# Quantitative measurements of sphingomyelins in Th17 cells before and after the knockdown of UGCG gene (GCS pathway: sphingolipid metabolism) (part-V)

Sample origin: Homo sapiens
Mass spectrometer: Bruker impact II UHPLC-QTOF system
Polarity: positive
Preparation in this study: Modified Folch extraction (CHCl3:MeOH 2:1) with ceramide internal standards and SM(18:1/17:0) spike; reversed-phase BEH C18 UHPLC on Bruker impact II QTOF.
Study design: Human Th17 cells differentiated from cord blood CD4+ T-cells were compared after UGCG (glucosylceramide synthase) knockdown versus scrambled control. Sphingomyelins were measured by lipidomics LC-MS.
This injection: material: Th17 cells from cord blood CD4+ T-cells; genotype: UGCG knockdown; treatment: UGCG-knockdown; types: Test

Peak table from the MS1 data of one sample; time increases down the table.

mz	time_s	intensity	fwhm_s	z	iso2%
808.568	433	7.5e2	17	-	-
935.339	434	1.6e3	4	1	56
934.338	434	1.5e3	4	-	-
656.506	434	7.1e2	5	-	-
754.508	434	6.9e2	9	-	-
755.503	434	9.8e2	9	-	-
543.337	434	7.7e2	14	-	-
619.523	435	5.2e3	7	1	14
815.694	435	4.9e3	6	1	17
605.547	435	1.3e3	7	-	-
659.509	435	6.8e2	3	-	-
753.506	435	1.5e3	8	-	-
728.494	435	8.8e2	5	-	-
666.431	435	7.4e2	57	-	-
609.379	435	7.3e2	8	-	-
276.194	435	7.3e2	6	-	-
661.531	436	4.7e3	5	1	-
739.580	436	2.2e3	9	1	-
303.287	436	7.9e2	23	-	-
289.037	436	7.0e2	3	-	-
734.625	437	3.6e3	9	1	22
640.584	437	2.5e3	5	1	-
591.425	437	9.2e2	17	-	-
827.696	437	8.8e2	8	-	-
896.704	437	8.2e2	5	-	-
779.520	437	8.1e2	9	-	-
645.539	437	2.3e3	4	1	26
727.490	437	1.2e3	6	-	-
776.574	437	1.0e3	81	-	-
688.516	437	9.8e2	143	-	-
406.242	437	8.6e2	89	-	-
666.599	437	8.5e2	4	-	-
648.624	437	8.5e2	3	-	-
671.553	437	7.2e2	5	-	-
537.521	438	2.3e3	4	1	-
226.104	438	1.1e3	38	-	-
333.297	438	8.2e2	60	-	-
484.381	438	7.7e2	24	-	-
577.513	438	2.6e3	3	1	-
593.489	438	2.4e3	5	1	-
